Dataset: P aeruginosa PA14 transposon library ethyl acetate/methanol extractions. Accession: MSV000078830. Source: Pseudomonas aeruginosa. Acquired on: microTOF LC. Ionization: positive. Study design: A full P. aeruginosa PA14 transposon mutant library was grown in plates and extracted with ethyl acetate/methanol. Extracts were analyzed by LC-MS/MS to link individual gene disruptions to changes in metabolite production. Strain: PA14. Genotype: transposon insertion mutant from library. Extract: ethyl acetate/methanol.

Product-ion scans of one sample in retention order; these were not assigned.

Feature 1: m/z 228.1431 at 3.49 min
81.0696|5.5
120.0376|5.6
130.0641|6.4
134.0634|5.5
158.0617|4.9
159.0707|19.8
168.0841|7.8
170.0609|5.1
172.0775|21.8
173.0803|9.8
180.0719|11.3
182.0945|6.2
184.0769|100.0
185.0834|22.7
186.0974|16.0
195.1089|7.5
208.0665|5.6
218.1239|4.9

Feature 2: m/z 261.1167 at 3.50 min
119.0410|12.3
131.0765|7.1
146.0596|30.9
147.0714|13.4
148.0718|11.2
159.0689|37.9
162.0613|8.2
173.0831|7.8
174.0694|9.3
175.0675|100.0
176.0697|13.4
184.0755|11.2
188.0734|11.9
189.0798|9.7
198.0849|10.4
201.0835|10.0
258.1812|11.2

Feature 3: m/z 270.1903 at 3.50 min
84.0754|24.2
88.0785|23.5
102.0905|50.0
115.0554|22.0
145.0547|16.7
159.0690|100.0
160.0714|20.5
172.0782|44.7
173.0915|19.7
183.0764|23.5
184.0798|74.2
185.0865|34.1
186.0899|43.2
198.0849|24.2
212.1130|29.5
214.1322|17.4
243.1567|19.7
254.1720|21.2

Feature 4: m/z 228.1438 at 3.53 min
135.0098|18.7
156.0808|18.7
159.0691|100.0
168.0834|28.3
169.0982|13.9
172.0829|15.7
183.0593|15.1
184.0748|59.0
185.0820|17.5
196.0986|13.3
209.0609|12.0

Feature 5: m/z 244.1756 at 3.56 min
117.0606|4.8
131.0767|3.9
144.0893|2.2
146.0623|5.4
158.0540|4.6
159.0694|100.0
160.0737|20.6
172.0781|61.0
173.0854|15.0
174.0946|3.5
184.0747|19.0
185.0835|16.0
226.0843|2.3
242.1554|22.7

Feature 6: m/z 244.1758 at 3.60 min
130.0627|3.8
145.0524|4.3
158.0603|5.5
159.0690|100.0
160.0745|17.6
168.0846|2.1
172.0755|39.0
173.0801|10.8
174.0824|3.2
177.0405|4.8
184.0753|24.2
185.0826|14.1
186.0903|6.8
191.0526|2.5
242.1526|11.7

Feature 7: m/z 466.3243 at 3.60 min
147.1185|22.9
158.0787|32.1
183.1220|17.6
199.1508|37.7
209.1388|25.7
210.1348|14.0
211.1495|20.6
213.1622|31.5
227.1539|25.4
229.1666|13.0
239.1796|22.4
241.1892|17.0
254.2024|15.2
319.2417|66.3
337.2534|84.2
338.2550|20.0
412.2859|100.0
413.2891|22.0

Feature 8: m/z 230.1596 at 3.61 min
107.0832|27.4
146.0620|34.5
155.0789|28.6
159.0697|100.0
172.0829|28.6
175.0586|69.1
184.0775|31.0
187.1173|22.6
203.0405|26.2

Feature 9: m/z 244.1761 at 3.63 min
130.0630|4.6
131.0716|2.2
145.0546|3.6
146.0620|2.7
158.0594|2.4
159.0685|100.0
160.0750|10.2
161.0809|2.5
168.0883|4.9
172.0759|41.1
173.0868|5.0
175.1857|2.4
184.0759|21.4
185.0803|11.5
186.0965|5.3
187.0823|2.0
242.1560|12.8

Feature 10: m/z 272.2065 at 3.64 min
120.0445|4.9
123.0520|4.5
123.1156|3.0
143.0960|3.8
159.0699|34.9
160.0707|7.4
168.0823|8.4
169.0896|4.3
172.0731|25.4
173.0830|4.3
175.0592|3.2
182.0944|4.0
184.0778|21.6
185.0868|12.9
186.0907|10.5
254.1616|4.7
270.1903|42.7
272.2035|100.0

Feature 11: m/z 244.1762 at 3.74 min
120.0445|2.1
130.0646|4.8
131.0691|2.9
145.0526|2.8
156.0829|2.8
158.0633|4.6
159.0694|100.0
160.0745|18.2
168.0825|2.7
172.0769|54.7
173.0804|12.4
174.0824|2.3
184.0721|19.5
185.0842|5.2
186.0972|3.7
242.1543|10.7

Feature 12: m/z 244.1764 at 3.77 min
118.0592|2.2
130.0652|4.5
145.0534|2.7
146.0621|2.2
158.0619|3.8
159.0690|100.0
160.0721|17.8
168.0783|6.4
172.0769|55.7
173.0816|19.2
175.0678|2.2
184.0761|20.1
185.0793|6.3
186.0936|4.7
242.1539|13.0
